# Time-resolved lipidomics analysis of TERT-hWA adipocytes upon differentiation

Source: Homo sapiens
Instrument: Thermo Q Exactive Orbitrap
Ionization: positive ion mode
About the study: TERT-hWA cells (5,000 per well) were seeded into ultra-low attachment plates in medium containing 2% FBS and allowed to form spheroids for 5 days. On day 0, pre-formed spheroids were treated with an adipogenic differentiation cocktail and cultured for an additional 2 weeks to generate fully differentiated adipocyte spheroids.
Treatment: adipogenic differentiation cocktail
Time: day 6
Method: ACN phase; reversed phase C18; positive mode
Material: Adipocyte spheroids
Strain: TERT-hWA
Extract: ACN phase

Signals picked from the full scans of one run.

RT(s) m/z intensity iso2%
1797 672.526 6.8e4 -
1797 273.139 6.7e4 -
1799 376.233 9.8e4 -
1799 255.121 8.8e4 -
1799 588.553 6.5e4 -
1799 300.217 5.7e4 -
1802 465.378 8.2e4 -
1802 455.314 7.6e4 -
1802 536.803 5.7e4 -
1802 476.419 5.6e4 -
1802 477.906 5.3e4 -
1802 371.101 5.3e4 -
1802 365.194 5.1e4 -
1804 338.269 1.2e5 -
1804 257.100 8.3e4 -
1804 411.200 5.1e4 -
1807 276.217 7.4e4 -
1807 470.812 6.6e4 -
1807 336.238 5.0e4 -
1810 308.940 1.2e5 -
1810 257.175 7.0e4 -
1810 385.221 5.7e4 -
1810 281.211 5.0e4 -
1812 293.210 8.3e4 -
1812 555.177 7.1e4 -
1812 585.450 6.9e4 -
1812 257.211 5.6e4 -
1812 341.267 4.8e4 -
1815 311.295 6.3e4 -
1818 405.264 5.8e4 -
1818 346.032 5.5e4 -
1818 305.245 5.5e4 -
1818 388.859 5.1e4 -
1820 274.165 1.5e5 -
1820 306.943 1.2e5 -
1820 626.212 6.9e4 -
1820 297.206 5.7e4 -
1820 833.243 5.1e4 -
1820 253.121 4.9e4 -
1823 337.162 7.4e4 -
